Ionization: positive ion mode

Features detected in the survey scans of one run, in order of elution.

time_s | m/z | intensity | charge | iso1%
971 | 217.104 | 1.8e1 | - | -
971 | 459.331 | 1.1e1 | - | -
972 | 644.599 | 5.3e1 | - | -
972 | 184.988 | 4.2e1 | - | -
972 | 534.501 | 3.6e1 | - | -
972 | 546.498 | 2.7e1 | - | -
972 | 641.561 | 2.5e1 | - | -
972 | 517.432 | 1.8e1 | - | -
972 | 763.497 | 1.7e1 | - | -
972 | 567.562 | 3.8e1 | - | -
973 | 589.536 | 4.4e1 | - | -
973 | 690.675 | 4.4e1 | - | -
973 | 526.530 | 3.8e1 | - | -
973 | 140.996 | 2.7e1 | - | -
973 | 663.455 | 2.6e1 | - | -
973 | 384.350 | 1.7e1 | - | -
973 | 674.642 | 4.0e1 | - | -
973 | 623.618 | 4.0e1 | - | -
973 | 533.468 | 2.1e1 | - | -
973 | 509.490 | 1.7e1 | - | -
974 | 337.325 | 3.7e1 | - | -
974 | 656.603 | 3.7e1 | - | -
974 | 313.243 | 2.4e1 | - | -
974 | 630.582 | 4.6e1 | - | -
974 | 672.621 | 4.3e1 | - | -
974 | 637.625 | 3.7e1 | - | -
974 | 645.602 | 3.2e1 | - | -
974 | 635.618 | 3.0e1 | - | -
974 | 716.689 | 2.1e1 | - | -
974 | 715.182 | 2.0e1 | - | -
974 | 391.276 | 1.9e1 | - | -
974 | 310.317 | 1.8e1 | - | -
974 | 571.599 | 1.5e1 | - | -
974 | 689.555 | 1.4e1 | - | -
974 | 465.393 | 1.1e1 | - | -
975 | 579.567 | 4.6e1 | - | -
975 | 182.961 | 2.1e1 | - | -
975 | 770.713 | 1.2e1 | - | -
975 | 638.647 | 5.0e1 | - | -
975 | 689.653 | 2.5e1 | - | -
975 | 145.955 | 1.8e1 | - | -
976 | 718.694 | 3.2e1 | - | -
976 | 484.383 | 2.6e1 | - | -
976 | 494.464 | 2.2e1 | - | -
976 | 650.654 | 5.6e1 | - | -
976 | 619.593 | 4.4e1 | - | -
976 | 522.496 | 4.1e1 | - | -
976 | 607.586 | 4.0e1 | - | -
976 | 533.376 | 1.4e1 | - | -
976 | 113.018 | 1.3e1 | - | -
977 | 574.524 | 4.3e1 | - | -
977 | 182.187 | 3.8e1 | - | -
977 | 542.554 | 2.3e1 | - | -
977 | 380.332 | 2.2e1 | - | -
977 | 690.680 | 3.7e1 | - | -
977 | 141.985 | 2.5e1 | - | -
977 | 514.528 | 1.8e1 | - | -
978 | 621.611 | 5.6e1 | - | -
978 | 646.619 | 5.6e1 | - | -
978 | 576.539 | 5.5e1 | - | -
978 | 575.530 | 2.9e1 | - | -
978 | 663.653 | 2.9e1 | - | -
978 | 598.621 | 2.8e1 | - | -
978 | 627.562 | 2.2e1 | - | -
978 | 710.658 | 2.1e1 | - | -
978 | 186.982 | 2.1e1 | - | -
978 | 408.361 | 1.8e1 | - | -
978 | 495.320 | 1.3e1 | - | -
978 | 261.133 | 1.2e1 | - | -
978 | 676.657 | 5.2e1 | - | -
978 | 605.574 | 4.7e1 | - | -
978 | 562.529 | 4.7e1 | - | -
978 | 629.561 | 2.9e1 | - | -
978 | 523.500 | 2.8e1 | - | -
978 | 659.609 | 2.7e1 | - | -
978 | 539.533 | 2.6e1 | - | -
978 | 717.687 | 2.3e1 | - | -
978 | 708.704 | 2.2e1 | - | -
978 | 528.548 | 2.1e1 | - | -
978 | 715.192 | 1.9e1 | - | -
978 | 434.316 | 1.6e1 | - | -
979 | 146.982 | 4.6e1 | - | -
979 | 623.619 | 4.4e1 | - | -
979 | 560.505 | 3.3e1 | - | -
979 | 112.089 | 2.5e1 | - | -
979 | 673.626 | 2.5e1 | - | -
979 | 217.108 | 2.1e1 | - | -
979 | 102.087 | 2.0e1 | - | -
979 | 273.164 | 1.5e1 | - | -
979 | 698.633 | 3.7e1 | - | -
979 | 546.487 | 3.2e1 | - | -
980 | 559.503 | 2.4e1 | - | -
980 | 541.541 | 2.1e1 | - | -
980 | 485.386 | 2.0e1 | - | -
980 | 518.459 | 1.5e1 | - | -
980 | 763.518 | 1.4e1 | - | -
980 | 648.639 | 5.5e1 | - | -
980 | 568.577 | 5.3e1 | - | -
980 | 581.575 | 3.7e1 | - | -
980 | 600.544 | 3.6e1 | - | -
981 | 664.667 | 5.3e1 | - | -
981 | 438.380 | 2.2e1 | - | -
981 | 726.663 | 2.1e1 | - | -
981 | 735.683 | 1.8e1 | - | -
981 | 492.442 | 1.7e1 | - | -
981 | 588.541 | 5.0e1 | - | -
981 | 663.643 | 3.5e1 | - | -
981 | 668.620 | 3.2e1 | - | -
981 | 336.326 | 3.0e1 | - | -
982 | 616.566 | 5.5e1 | - | -
982 | 562.521 | 4.0e1 | - | -
982 | 491.405 | 1.6e1 | - | -
982 | 105.955 | 1.3e1 | - | -
982 | 582.579 | 5.3e1 | - | -
982 | 647.611 | 3.6e1 | - | -
982 | 570.602 | 2.5e1 | - | -
982 | 111.519 | 1.9e1 | - | -
983 | 549.511 | 4.0e1 | - | -
983 | 651.655 | 3.4e1 | - | -
983 | 615.547 | 3.2e1 | - | -
983 | 385.294 | 2.6e1 | - | -
983 | 443.336 | 2.4e1 | - | -
983 | 702.514 | 1.7e1 | - | -
983 | 621.599 | 5.4e1 | - | -
983 | 498.493 | 3.0e1 | - | -
983 | 136.022 | 1.9e1 | - | -
983 | 467.426 | 1.8e1 | - | -
983 | 182.967 | 1.4e1 | - | -
983 | 112.516 | 9.1e0 | - | -
984 | 524.513 | 4.4e1 | - | -
984 | 688.667 | 3.3e1 | - | -
984 | 632.437 | 1.0e1 | - | -
984 | 540.536 | 5.2e1 | - | -
984 | 591.556 | 4.1e1 | - | -
984 | 548.521 | 3.6e1 | - | -
984 | 718.699 | 3.3e1 | - | -
984 | 682.643 | 2.6e1 | - | -
984 | 520.481 | 2.2e1 | - | -
984 | 558.496 | 2.0e1 | - | -
984 | 881.606 | 1.8e1 | - | -
985 | 635.611 | 3.7e1 | - | -
985 | 665.660 | 3.2e1 | - | -
985 | 675.629 | 3.2e1 | - | -
985 | 496.480 | 2.8e1 | - | -
985 | 598.627 | 1.9e1 | - | -
985 | 341.265 | 1.8e1 | - | -
985 | 102.096 | 1.3e1 | - | -
985 | 149.026 | 1.2e1 | - | -
985 | 662.645 | 5.6e1 | - | -
985 | 664.660 | 4.7e1 | - | -
985 | 666.653 | 4.4e1 | - | -
985 | 512.511 | 3.0e1 | - | -
985 | 184.983 | 2.6e1 | - | -
985 | 671.609 | 2.4e1 | - | -
985 | 380.332 | 2.1e1 | - | -
985 | 764.487 | 1.4e1 | - | -
985 | 147.936 | 9.4e0 | - | -
986 | 546.490 | 3.3e1 | - | -
986 | 672.640 | 3.2e1 | - | -
986 | 585.513 | 2.8e1 | - | -
986 | 250.178 | 1.9e1 | - | -
986 | 243.889 | 1.8e1 | - | -
986 | 541.553 | 1.6e1 | - | -
986 | 550.528 | 5.2e1 | - | -
986 | 624.634 | 4.9e1 | - | -
986 | 686.630 | 4.1e1 | - | -
986 | 534.501 | 3.3e1 | - | -
987 | 577.549 | 3.7e1 | - | -
987 | 611.614 | 2.9e1 | - | -
987 | 429.297 | 2.7e1 | - | -
987 | 601.532 | 2.5e1 | - | -
987 | 674.638 | 4.9e1 | - | -
987 | 581.571 | 4.4e1 | - | -
987 | 658.610 | 4.2e1 | - | -
987 | 661.627 | 3.8e1 | - | -
987 | 642.577 | 3.7e1 | - | -
987 | 629.564 | 3.6e1 | - | -
987 | 139.992 | 2.9e1 | - | -
987 | 640.555 | 2.0e1 | - | -
988 | 603.551 | 4.2e1 | - | -
988 | 486.349 | 1.1e1 | - | -
988 | 410.363 | 1.1e1 | - | -
989 | 622.627 | 5.6e1 | - | -
989 | 551.386 | 1.5e1 | - | -
989 | 650.653 | 5.4e1 | - | -
989 | 619.579 | 5.1e1 | - | -
989 | 553.531 | 3.8e1 | - | -
989 | 587.527 | 3.3e1 | - | -
989 | 510.487 | 2.9e1 | - | -
989 | 103.959 | 2.9e1 | - | -
989 | 413.273 | 2.3e1 | - | -
989 | 598.638 | 1.8e1 | - | -
989 | 543.453 | 1.6e1 | - | -
989 | 129.991 | 1.3e1 | - | -
990 | 638.638 | 5.0e1 | - | -
990 | 539.533 | 2.9e1 | - | -
990 | 401.295 | 2.9e1 | - | -
990 | 676.658 | 4.6e1 | - | -
990 | 112.088 | 2.2e1 | - | -
990 | 355.280 | 2.1e1 | - | -
990 | 507.466 | 1.4e1 | - | -
991 | 744.570 | 3.4e1 | - | -
991 | 549.510 | 3.4e1 | - | -
991 | 217.108 | 2.7e1 | - | -
991 | 569.569 | 2.5e1 | - | -
991 | 646.629 | 5.7e1 | - | -
991 | 605.579 | 5.1e1 | - | -
991 | 626.553 | 2.7e1 | - | -
991 | 498.505 | 2.6e1 | - | -
991 | 380.340 | 2.5e1 | - | -
991 | 647.509 | 1.2e1 | - | -
991 | 527.551 | 8.1e0 | - | -
992 | 588.544 | 4.4e1 | - | -
992 | 565.551 | 3.5e1 | - | -
992 | 547.488 | 3.5e1 | - | -
992 | 643.584 | 3.1e1 | - | -
992 | 685.636 | 3.0e1 | - | -
992 | 397.324 | 2.6e1 | - | -
992 | 709.679 | 2.5e1 | - | -
992 | 558.502 | 2.3e1 | - | -
992 | 679.693 | 1.6e1 | - | -
992 | 676.672 | 4.8e1 | - | -
992 | 508.477 | 3.0e1 | - | -
992 | 528.422 | 2.2e1 | - | -
992 | 415.295 | 2.1e1 | - | -
992 | 500.498 | 1.1e1 | - | -
993 | 630.592 | 4.0e1 | - | -
993 | 563.519 | 3.7e1 | - | -
993 | 534.491 | 3.1e1 | - | -
993 | 184.990 | 1.8e1 | - | -
993 | 434.354 | 1.5e1 | - | -
993 | 564.540 | 5.6e1 | - | -
993 | 705.520 | 4.1e1 | - | -
993 | 112.017 | 3.0e1 | - | -
993 | 510.488 | 2.8e1 | - | -
994 | 652.629 | 4.9e1 | - | -
994 | 577.535 | 4.2e1 | - | -
994 | 520.487 | 2.7e1 | - | -
994 | 396.334 | 1.1e1 | - | -
994 | 401.285 | 4.4e1 | - | -
994 | 660.629 | 4.4e1 | - | -
994 | 553.545 | 3.1e1 | - | -
994 | 708.686 | 2.7e1 | - | -
994 | 424.369 | 2.4e1 | - | -
994 | 661.477 | 2.1e1 | - | -
994 | 506.457 | 2.1e1 | - | -
994 | 556.444 | 1.8e1 | - | -
994 | 507.457 | 1.6e1 | - | -
995 | 647.620 | 4.4e1 | - | -
995 | 686.633 | 3.9e1 | - | -
995 | 570.451 | 2.1e1 | - | -
995 | 751.690 | 1.4e1 | - | -
995 | 105.955 | 1.2e1 | - | -
995 | 678.663 | 4.7e1 | - | -
995 | 602.542 | 4.7e1 | - | -
995 | 658.604 | 4.4e1 | - | -
995 | 690.675 | 3.8e1 | - | -
995 | 663.649 | 3.6e1 | - | -
995 | 112.091 | 2.7e1 | - | -
995 | 702.537 | 1.9e1 | - | -
995 | 764.732 | 1.6e1 | - | -
995 | 438.386 | 1.5e1 | - | -
995 | 784.705 | 8.6e0 | - | -
996 | 672.610 | 4.8e1 | - | -
996 | 635.617 | 3.8e1 | - | -
996 | 656.578 | 3.7e1 | - | -
996 | 601.540 | 3.3e1 | - | -
996 | 572.503 | 3.1e1 | - | -
996 | 484.381 | 2.1e1 | - | -
996 | 273.165 | 1.9e1 | - | -
996 | 576.541 | 5.0e1 | - | -
996 | 581.571 | 4.5e1 | - | -
996 | 692.677 | 3.7e1 | - | -
996 | 575.519 | 3.1e1 | - | -
996 | 385.299 | 3.1e1 | - | -
996 | 750.511 | 2.6e1 | - | -
996 | 429.326 | 2.3e1 | - | -
996 | 597.611 | 2.2e1 | - | -
997 | 652.657 | 4.2e1 | - | -
997 | 535.487 | 2.8e1 | - | -
997 | 653.584 | 2.6e1 | - | -
997 | 491.422 | 1.6e1 | - | -
997 | 100.511 | 1.5e1 | - | -
997 | 649.437 | 1.3e1 | - | -
997 | 645.605 | 4.2e1 | - | -
997 | 657.598 | 3.6e1 | - | -
997 | 696.665 | 3.0e1 | - | -
997 | 716.581 | 2.0e1 | - | -
997 | 544.474 | 1.8e1 | - | -
997 | 531.369 | 1.5e1 | - | -
998 | 579.552 | 4.9e1 | - | -
998 | 633.603 | 4.7e1 | - | -
998 | 524.507 | 4.5e1 | - | -
998 | 526.522 | 3.2e1 | - | -
998 | 613.498 | 2.3e1 | - | -
998 | 746.718 | 1.8e1 | - | -
998 | 170.094 | 1.2e1 | - | -
999 | 661.622 | 4.2e1 | - | -
999 | 654.598 | 3.8e1 | - | -
999 | 614.524 | 3.1e1 | - | -
999 | 407.341 | 2.4e1 | - | -
999 | 489.339 | 2.1e1 | - | -
999 | 112.085 | 1.9e1 | - | -
999 | 406.327 | 4.2e1 | - | -
999 | 631.583 | 3.9e1 | - | -
999 | 588.534 | 3.7e1 | - | -
999 | 613.527 | 3.5e1 | - | -
999 | 672.625 | 3.4e1 | - | -
999 | 637.622 | 3.3e1 | - | -
999 | 559.501 | 2.7e1 | - | -
999 | 508.485 | 2.7e1 | - | -
1000 | 552.533 | 5.6e1 | - | -
1000 | 562.521 | 5.4e1 | - | -
1000 | 616.560 | 5.2e1 | - | -
1000 | 519.458 | 2.6e1 | - | -
1000 | 440.367 | 1.7e1 | - | -
1000 | 479.429 | 8.5e0 | - | -
1000 | 635.624 | 4.2e1 | - | -
1000 | 494.460 | 2.5e1 | - | -
1000 | 561.498 | 2.4e1 | - | -
1001 | 590.563 | 5.4e1 | - | -
1001 | 587.528 | 2.4e1 | - | -
1001 | 584.595 | 1.8e1 | - | -
1001 | 538.527 | 5.1e1 | - | -
1001 | 609.602 | 4.5e1 | - | -
1001 | 103.959 | 2.6e1 | - | -
1001 | 129.988 | 1.8e1 | - | -
1001 | 518.451 | 1.6e1 | - | -
1002 | 646.622 | 5.1e1 | - | -
1002 | 619.589 | 5.0e1 | - | -
1002 | 357.263 | 4.4e1 | - | -
1002 | 536.516 | 4.4e1 | - | -
1002 | 496.465 | 3.4e1 | - | -
1002 | 615.542 | 3.3e1 | - | -
1002 | 696.642 | 2.8e1 | - | -
1002 | 399.312 | 2.7e1 | - | -
1002 | 646.614 | 5.4e1 | - | -
1002 | 338.343 | 4.9e1 | - | -
1002 | 525.508 | 2.8e1 | - | -
1002 | 585.492 | 2.2e1 | - | -
1002 | 584.485 | 1.7e1 | - | -
1003 | 261.144 | 3.6e1 | - | -
1003 | 563.516 | 3.4e1 | - | -
1003 | 535.484 | 2.2e1 | - | -
1003 | 541.426 | 8.4e0 | - | -
1003 | 621.600 | 5.3e1 | - | -
1003 | 733.704 | 1.6e1 | - | -
1003 | 708.488 | 1.5e1 | - | -
1004 | 523.498 | 1.8e1 | - | -
1004 | 744.730 | 1.2e1 | - | -
1004 | 593.566 | 4.6e1 | - | -
1004 | 655.594 | 3.5e1 | - | -
1004 | 102.129 | 2.8e1 | - | -
1004 | 445.304 | 2.6e1 | - | -
1004 | 512.407 | 1.4e1 | - | -
1005 | 602.552 | 4.4e1 | - | -
1005 | 539.523 | 2.9e1 | - | -
1005 | 581.569 | 4.6e1 | - | -
1005 | 647.610 | 4.0e1 | - | -
1005 | 567.554 | 3.7e1 | - | -
1005 | 547.486 | 2.5e1 | - | -
1005 | 217.103 | 2.3e1 | - | -
1005 | 327.249 | 1.5e1 | - | -
1005 | 740.719 | 1.3e1 | - | -
1006 | 550.519 | 4.9e1 | - | -
1006 | 676.656 | 4.5e1 | - | -
1006 | 645.590 | 3.3e1 | - | -
1006 | 633.602 | 4.6e1 | - | -
1006 | 649.628 | 4.2e1 | - | -
1006 | 675.641 | 3.5e1 | - | -
1006 | 726.687 | 1.8e1 | - | -
1007 | 621.608 | 5.0e1 | - | -
1007 | 536.503 | 4.4e1 | - | -
1007 | 644.600 | 4.3e1 | - | -
1007 | 670.596 | 3.8e1 | - | -
1007 | 583.577 | 3.7e1 | - | -
1007 | 683.641 | 3.1e1 | - | -
1007 | 667.572 | 2.7e1 | - | -
1007 | 102.131 | 2.5e1 | - | -
1007 | 542.440 | 1.6e1 | - | -
1007 | 645.604 | 5.4e1 | - | -
1007 | 562.521 | 5.1e1 | - | -
1007 | 551.511 | 4.2e1 | - | -
1007 | 682.627 | 3.7e1 | - | -
1007 | 688.655 | 3.3e1 | - | -
1007 | 706.705 | 3.1e1 | - | -
1007 | 508.478 | 2.9e1 | - | -
1007 | 468.425 | 2.7e1 | - | -
1007 | 498.502 | 2.5e1 | - | -
1008 | 647.621 | 4.6e1 | - | -
1008 | 631.575 | 4.4e1 | - | -
1008 | 663.640 | 3.8e1 | - | -
1008 | 533.340 | 1.8e1 | - | -
1008 | 261.137 | 1.6e1 | - | -
1008 | 576.544 | 5.3e1 | - | -
1008 | 537.512 | 3.8e1 | - | -
1008 | 626.541 | 3.2e1 | - | -
1008 | 534.489 | 2.8e1 | - | -
1008 | 546.503 | 2.6e1 | - | -
1008 | 217.100 | 2.3e1 | - | -
